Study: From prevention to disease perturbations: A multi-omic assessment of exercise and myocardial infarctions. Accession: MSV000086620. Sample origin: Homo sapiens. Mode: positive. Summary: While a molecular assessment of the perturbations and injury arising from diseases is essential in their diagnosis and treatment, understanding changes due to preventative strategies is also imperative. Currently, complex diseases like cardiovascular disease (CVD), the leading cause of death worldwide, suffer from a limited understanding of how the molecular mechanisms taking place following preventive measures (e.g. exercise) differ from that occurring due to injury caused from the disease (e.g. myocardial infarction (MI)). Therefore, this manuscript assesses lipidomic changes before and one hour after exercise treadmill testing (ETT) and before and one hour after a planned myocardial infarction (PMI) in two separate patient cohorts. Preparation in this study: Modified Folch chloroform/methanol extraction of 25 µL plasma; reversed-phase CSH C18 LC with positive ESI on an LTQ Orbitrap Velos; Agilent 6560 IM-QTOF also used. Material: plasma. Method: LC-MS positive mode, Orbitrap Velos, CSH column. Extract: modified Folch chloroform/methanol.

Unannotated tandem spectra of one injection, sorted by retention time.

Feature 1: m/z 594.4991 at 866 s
{576.518, 22}
{575.536, 62}
{322.259, 19}
{321.237, 15}
{300.342, 11}
{299.356, 100}

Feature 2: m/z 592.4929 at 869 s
{575.490, 5}
{574.498, 45}
{382.316, 4}
{321.221, 25}
{298.332, 100}

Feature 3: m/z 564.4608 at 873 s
{564.466, 77}
{547.353, 7}
{546.514, 22}
{508.402, 31}
{270.247, 100}
{265.142, 12}

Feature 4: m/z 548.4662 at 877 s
{548.461, 77}
{492.412, 9}
{305.169, 8}
{270.287, 100}
{219.190, 17}

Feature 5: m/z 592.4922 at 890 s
{575.400, 4}
{574.462, 40}
{321.193, 26}
{298.304, 100}

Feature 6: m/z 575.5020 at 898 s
{575.497, 100}
{501.459, 17}
{319.225, 58}
{263.178, 58}
{245.204, 14}
{239.168, 36}
{175.122, 10}
{163.113, 9}
{161.099, 8}
{135.086, 8}

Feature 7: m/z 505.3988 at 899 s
{505.395, 100}
{496.954, 97}
{487.222, 84}
{475.434, 14}
{449.424, 15}
{447.416, 35}
{445.449, 19}
{386.808, 14}
{272.231, 19}
{233.286, 26}

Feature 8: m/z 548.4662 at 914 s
{548.460, 83}
{492.431, 9}
{305.226, 11}
{270.296, 100}
{219.174, 24}

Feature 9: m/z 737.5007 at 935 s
{613.472, 6}
{612.464, 13}
{554.481, 5}
{553.479, 15}
{255.232, 20}
{228.203, 5}
{227.201, 17}
{184.073, 100}
{146.982, 8}

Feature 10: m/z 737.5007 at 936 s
{720.519, 21}
{719.490, 34}
{678.420, 59}
{677.401, 100}
{613.606, 21}
{612.495, 53}
{596.516, 41}
{554.458, 13}
{255.277, 15}
{184.012, 23}

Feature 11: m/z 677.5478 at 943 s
{186.078, 11}
{185.077, 27}
{184.073, 100}

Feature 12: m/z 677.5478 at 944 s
{658.572, 11}
{185.030, 21}
{184.021, 100}

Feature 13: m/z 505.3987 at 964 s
{496.826, 100}
{488.508, 20}
{487.538, 100}
{486.775, 29}
{480.808, 8}
{447.466, 8}
{446.204, 16}
{445.239, 11}
{379.212, 17}
{349.289, 10}

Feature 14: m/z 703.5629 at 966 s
{684.481, 12}
{184.984, 21}
{184.096, 100}

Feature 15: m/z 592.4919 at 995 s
{592.498, 100}
{574.474, 15}
{564.500, 3}
{536.441, 74}
{535.602, 11}
{298.332, 75}
{265.127, 5}

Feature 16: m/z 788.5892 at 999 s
{771.599, 29}
{753.576, 13}
{752.589, 29}
{730.589, 73}
{729.393, 36}
{728.463, 14}
{605.438, 32}
{524.362, 17}
{502.318, 30}
{184.039, 100}

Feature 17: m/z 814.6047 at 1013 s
{756.635, 100}
{755.478, 59}
{631.565, 6}

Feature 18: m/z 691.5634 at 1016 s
{672.576, 12}
{185.032, 21}
{184.064, 100}

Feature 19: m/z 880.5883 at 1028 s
{844.534, 16}
{821.530, 38}
{820.560, 100}
{819.697, 16}
{624.349, 22}
{623.316, 30}
{600.341, 27}
{502.253, 24}
{479.460, 22}
{184.005, 35}

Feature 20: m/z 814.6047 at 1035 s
{796.697, 24}
{782.664, 22}
{778.579, 23}
{771.490, 20}
{756.702, 61}
{755.598, 100}
{673.692, 23}
{631.431, 22}
{629.519, 96}
{183.996, 33}

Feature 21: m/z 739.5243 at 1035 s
{680.490, 13}
{679.486, 32}
{598.493, 7}
{556.497, 39}
{555.493, 100}
{554.489, 19}
{311.256, 5}
{184.073, 32}
{146.982, 18}
{119.086, 12}

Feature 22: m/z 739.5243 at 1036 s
{680.549, 28}
{679.560, 100}
{678.581, 10}
{598.527, 20}
{597.593, 7}

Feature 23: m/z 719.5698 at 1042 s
{701.584, 14}
{595.465, 51}
{184.044, 100}

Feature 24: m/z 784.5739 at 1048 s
{186.020, 11}
{185.036, 24}
{184.066, 100}

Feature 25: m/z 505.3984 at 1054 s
{496.924, 100}
{488.471, 15}
{487.505, 45}
{482.336, 6}
{469.226, 11}
{446.394, 13}
{445.459, 14}
{283.285, 10}
{270.311, 6}
{221.204, 7}

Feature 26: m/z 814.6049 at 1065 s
{796.741, 51}
{779.698, 17}
{778.601, 31}
{756.640, 100}
{755.510, 98}
{673.584, 68}
{631.429, 19}
{629.568, 27}
{500.302, 30}
{184.027, 83}

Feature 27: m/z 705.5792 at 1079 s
{687.591, 5}
{686.546, 12}
{185.050, 23}
{184.093, 100}

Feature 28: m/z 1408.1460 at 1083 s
{185.077, 10}
{184.073, 100}
{125.000, 10}

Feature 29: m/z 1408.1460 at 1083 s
{888.618, 18}
{887.705, 64}
{886.888, 57}
{886.152, 5}
{718.640, 4}
{705.497, 21}
{704.587, 100}
{703.739, 91}

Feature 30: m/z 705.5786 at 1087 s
{686.609, 14}
{185.047, 19}
{184.051, 100}

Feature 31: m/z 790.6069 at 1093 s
{732.607, 67}
{731.678, 6}
{649.561, 19}
{628.602, 7}
{610.736, 26}
{526.370, 7}
{524.351, 4}
{262.267, 9}
{184.055, 100}

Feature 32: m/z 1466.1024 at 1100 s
{1406.043, 4}
{916.656, 6}
{915.722, 4}
{747.627, 13}
{746.645, 12}
{734.497, 20}
{733.556, 100}
{732.686, 88}

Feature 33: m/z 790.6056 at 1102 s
{732.532, 38}
{731.488, 6}
{649.513, 14}
{524.292, 7}
{184.050, 100}

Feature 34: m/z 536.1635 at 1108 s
{415.037, 44}
{344.976, 10}
{341.018, 16}
{326.966, 14}
{299.062, 41}
{281.051, 100}
{223.064, 8}
{221.084, 13}
{149.045, 34}
{147.066, 20}

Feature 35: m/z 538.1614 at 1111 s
{417.035, 75}
{343.015, 24}
{328.963, 18}
{301.059, 42}
{299.061, 38}
{283.048, 100}
{282.051, 41}
{281.051, 89}
{149.045, 56}
{147.065, 39}

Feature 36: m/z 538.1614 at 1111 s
{521.085, 100}
{520.083, 13}
{505.065, 42}
{504.171, 7}
{283.019, 11}
{282.034, 6}
{281.002, 9}

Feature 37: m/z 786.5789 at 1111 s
{645.486, 6}
{187.081, 9}
{186.078, 42}
{185.077, 44}
{184.073, 100}
{125.000, 4}

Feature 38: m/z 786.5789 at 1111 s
{743.493, 26}
{645.559, 19}
{187.076, 11}
{186.066, 48}
{185.063, 48}
{184.045, 100}

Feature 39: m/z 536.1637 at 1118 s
{415.037, 43}
{344.976, 10}
{341.018, 15}
{326.966, 14}
{299.062, 41}
{281.051, 100}
{223.064, 9}
{221.084, 11}
{149.045, 33}
{147.066, 21}

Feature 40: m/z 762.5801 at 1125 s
{187.081, 7}
{186.078, 38}
{185.077, 40}
{184.073, 100}

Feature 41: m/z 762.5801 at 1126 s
{187.047, 8}
{186.001, 43}
{185.005, 48}
{184.076, 100}

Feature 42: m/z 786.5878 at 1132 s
{186.035, 10}
{185.017, 24}
{184.029, 100}

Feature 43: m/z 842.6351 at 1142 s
{784.565, 38}
{783.490, 100}
{659.484, 12}

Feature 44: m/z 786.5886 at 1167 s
{186.086, 10}
{185.048, 25}
{184.101, 100}

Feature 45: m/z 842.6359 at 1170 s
{784.603, 100}
{783.566, 37}
{782.504, 10}
{184.004, 23}

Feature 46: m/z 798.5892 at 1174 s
{755.499, 7}
{754.484, 5}
{186.008, 8}
{185.017, 23}
{184.009, 100}

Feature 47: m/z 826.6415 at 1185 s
{807.576, 5}
{794.514, 6}
{790.613, 9}
{768.544, 71}
{767.485, 100}
{764.636, 5}
{643.439, 7}
{641.479, 7}
{478.467, 5}
{184.064, 40}

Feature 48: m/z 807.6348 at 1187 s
{789.672, 22}
{748.480, 100}
{747.505, 70}
{624.495, 13}
{623.611, 11}
{184.030, 100}

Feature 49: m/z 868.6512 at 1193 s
{718.716, 6}
{675.095, 6}
{629.532, 6}
{475.859, 6}
{417.926, 6}
{409.774, 5}
{214.796, 6}
{184.073, 100}

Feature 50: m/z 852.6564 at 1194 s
{794.693, 74}
{793.509, 100}
{792.513, 21}
{791.019, 8}
{735.688, 8}
{723.961, 8}
{669.561, 14}
{490.482, 7}
{478.395, 12}
{184.101, 11}

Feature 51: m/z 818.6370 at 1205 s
{760.718, 100}
{759.595, 31}
{758.721, 6}
{184.002, 40}

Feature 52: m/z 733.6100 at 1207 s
{715.721, 5}
{714.644, 13}
{185.049, 18}
{184.065, 100}

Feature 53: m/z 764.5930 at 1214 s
{187.081, 9}
{186.078, 43}
{185.077, 43}
{184.073, 100}

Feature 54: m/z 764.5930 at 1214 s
{187.051, 8}
{186.027, 40}
{185.046, 48}
{184.054, 100}

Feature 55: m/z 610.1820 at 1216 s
{415.037, 10}
{400.985, 17}
{355.070, 100}
{299.062, 10}
{285.010, 16}
{281.051, 24}
{266.999, 16}
{221.084, 34}
{149.045, 12}
{147.066, 7}

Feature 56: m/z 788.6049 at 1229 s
{186.006, 11}
{185.006, 26}
{184.017, 100}

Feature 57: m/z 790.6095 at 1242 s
{187.081, 10}
{186.077, 44}
{185.077, 42}
{184.073, 100}
{124.999, 4}

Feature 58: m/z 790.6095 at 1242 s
{187.042, 11}
{186.031, 47}
{185.025, 50}
{184.047, 100}

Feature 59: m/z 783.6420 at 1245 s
{765.687, 14}
{724.615, 16}
{600.528, 4}
{184.022, 100}

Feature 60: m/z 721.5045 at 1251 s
{705.495, 19}
{664.451, 13}
{663.438, 100}
{607.428, 12}
{581.505, 6}
{580.591, 4}
{309.335, 4}
{184.033, 20}

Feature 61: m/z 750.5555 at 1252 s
{680.058, 5}
{495.237, 14}
{493.544, 5}
{485.739, 5}
{387.290, 7}
{318.735, 5}
{186.078, 9}
{185.077, 22}
{184.073, 100}
{146.982, 6}

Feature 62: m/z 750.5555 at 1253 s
{732.657, 20}
{664.526, 18}
{663.501, 39}
{626.593, 63}
{625.566, 46}
{392.369, 34}
{390.369, 42}
{387.328, 18}
{364.387, 64}
{184.088, 100}

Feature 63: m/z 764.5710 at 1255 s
{755.534, 7}
{746.650, 26}
{663.479, 42}
{623.645, 15}
{479.252, 8}
{404.388, 100}
{387.302, 45}
{378.363, 95}
{361.229, 20}
{184.098, 12}

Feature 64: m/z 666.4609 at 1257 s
{610.401, 17}
{554.338, 63}
{553.335, 36}
{552.330, 8}
{498.275, 98}
{497.272, 100}
{496.269, 33}
{442.212, 11}
{441.210, 19}
{440.206, 10}

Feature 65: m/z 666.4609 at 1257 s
{610.426, 100}
{609.488, 31}
{554.359, 12}
{553.365, 8}

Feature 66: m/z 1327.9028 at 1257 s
{665.500, 80}
{664.493, 100}
{663.474, 90}
{609.577, 27}
{607.415, 31}
{552.413, 32}
{551.303, 49}
{496.390, 32}
{495.321, 33}
{439.274, 27}

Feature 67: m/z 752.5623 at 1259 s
{734.694, 12}
{664.548, 8}
{627.649, 7}
{611.559, 100}
{391.336, 5}
{390.245, 48}
{364.356, 8}
{363.317, 15}
{184.052, 5}

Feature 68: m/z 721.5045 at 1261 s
{663.543, 51}
{649.602, 11}
{480.290, 4}
{186.174, 22}
{185.163, 32}
{184.094, 100}

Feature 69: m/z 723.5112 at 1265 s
{603.543, 6}
{496.247, 5}
{495.242, 6}
{186.078, 14}
{185.077, 24}
{184.073, 100}
{124.999, 4}

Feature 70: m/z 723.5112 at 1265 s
{706.509, 13}
{705.501, 21}
{664.591, 27}
{663.581, 35}
{625.509, 100}
{603.532, 11}
{598.640, 6}
{186.117, 14}
{185.030, 22}
{184.042, 71}

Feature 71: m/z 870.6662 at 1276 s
{812.616, 100}
{811.503, 7}

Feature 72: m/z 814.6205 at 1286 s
{796.573, 9}
{771.453, 17}
{530.257, 11}
{367.238, 5}
{186.022, 7}
{185.004, 24}
{184.020, 100}

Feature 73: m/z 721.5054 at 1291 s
{704.665, 6}
{703.733, 5}
{662.567, 13}
{597.611, 15}
{596.882, 7}
{549.928, 5}
{185.060, 8}
{184.029, 100}

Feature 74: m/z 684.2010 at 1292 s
{429.088, 33}
{400.985, 15}
{359.029, 43}
{355.070, 56}
{341.018, 100}
{281.051, 18}
{225.043, 19}
{221.084, 40}
{207.032, 13}
{149.045, 19}

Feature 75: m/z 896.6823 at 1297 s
{838.676, 100}
{837.538, 14}
{836.426, 14}

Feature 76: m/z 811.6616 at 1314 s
{794.595, 4}
{753.469, 13}
{752.495, 100}
{751.527, 8}
{628.513, 16}
{184.037, 14}

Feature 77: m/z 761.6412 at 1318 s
{742.685, 16}
{185.005, 17}
{184.081, 100}

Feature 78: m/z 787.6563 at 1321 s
{769.684, 27}
{186.049, 11}
{185.094, 26}
{184.086, 100}

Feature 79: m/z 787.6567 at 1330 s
{769.676, 20}
{186.065, 9}
{185.032, 24}
{183.995, 100}

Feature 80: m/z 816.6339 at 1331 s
{773.422, 5}
{186.046, 5}
{185.025, 21}
{184.021, 100}

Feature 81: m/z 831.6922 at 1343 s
{813.644, 14}
{255.067, 21}
{184.020, 100}

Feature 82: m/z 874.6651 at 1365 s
{815.570, 37}
{814.634, 100}
{813.845, 11}
{526.294, 7}
{184.032, 28}

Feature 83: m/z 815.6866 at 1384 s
{797.726, 22}
{796.725, 10}
{186.051, 5}
{185.047, 23}
{184.033, 100}

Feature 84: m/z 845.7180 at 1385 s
{837.270, 32}
{836.560, 56}
{827.729, 100}
{815.988, 38}
{662.489, 64}
{630.608, 39}
{607.366, 57}
{460.363, 39}
{255.145, 49}
{184.038, 69}

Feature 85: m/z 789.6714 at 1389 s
{771.682, 26}
{186.031, 9}
{185.038, 25}
{184.037, 100}

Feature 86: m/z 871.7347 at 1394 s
{853.626, 5}
{825.608, 6}
{688.542, 29}
{670.515, 4}
{652.617, 4}
{635.383, 20}
{186.077, 13}
{185.077, 25}
{184.073, 100}
{104.106, 6}

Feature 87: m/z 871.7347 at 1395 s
{853.720, 24}
{852.706, 9}
{835.642, 29}
{825.735, 11}
{813.618, 10}
{812.560, 73}
{811.510, 12}
{688.520, 100}
{635.414, 18}
{599.427, 11}

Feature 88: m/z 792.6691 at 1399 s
{282.279, 13}
{265.272, 17}
{264.268, 100}
{252.269, 13}
{184.073, 31}

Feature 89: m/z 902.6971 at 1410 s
{884.638, 15}
{883.686, 18}
{843.588, 27}
{842.601, 45}
{841.772, 7}
{719.702, 5}
{592.539, 9}
{184.023, 100}

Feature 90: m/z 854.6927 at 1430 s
{795.604, 21}
{794.662, 14}
{185.027, 5}
{184.005, 100}

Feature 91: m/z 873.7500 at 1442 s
{856.554, 37}
{855.532, 100}
{853.993, 21}
{839.740, 16}
{838.774, 48}
{837.763, 79}
{814.682, 23}
{690.419, 91}
{635.464, 85}
{593.375, 18}

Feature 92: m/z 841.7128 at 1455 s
{823.771, 37}
{812.399, 20}
{811.401, 15}
{794.654, 7}
{782.661, 31}
{781.675, 80}
{780.707, 10}
{764.669, 4}
{717.670, 4}
{184.039, 100}

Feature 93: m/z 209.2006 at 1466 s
{191.008, 85}
{166.957, 57}
{149.003, 100}
{139.180, 21}

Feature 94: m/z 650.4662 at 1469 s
{650.469, 100}
{594.406, 3}
{593.403, 7}
{444.302, 5}
{443.299, 17}
{442.295, 14}
{441.292, 4}
{349.183, 5}
{348.181, 7}
{347.177, 3}

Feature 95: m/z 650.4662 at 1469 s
{594.447, 6}
{593.499, 56}
{592.623, 17}
{443.434, 100}
{441.772, 33}
{387.915, 10}

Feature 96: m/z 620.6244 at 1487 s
{620.631, 17}
{602.601, 100}
{601.596, 55}
{590.615, 9}
{589.617, 8}
{266.255, 20}
{265.257, 37}
{264.266, 34}
{251.248, 6}
{250.283, 6}

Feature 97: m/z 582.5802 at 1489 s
{582.586, 100}
{311.350, 25}
{298.350, 30}

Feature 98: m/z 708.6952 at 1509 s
{691.593, 12}
{690.544, 18}
{673.742, 5}
{663.520, 9}
{650.626, 100}
{632.712, 79}
{411.364, 11}

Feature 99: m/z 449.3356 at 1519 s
{431.280, 26}
{407.421, 100}
{309.215, 25}
{308.194, 20}
{291.110, 70}
{290.263, 58}
{288.967, 24}
{142.179, 62}
{141.082, 73}
{85.099, 31}

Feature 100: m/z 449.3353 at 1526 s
{340.125, 16}
{323.196, 19}
{307.057, 32}
{293.006, 18}
{289.047, 27}
{200.189, 18}
{177.214, 16}
{167.041, 16}
{150.027, 59}
{149.023, 100}
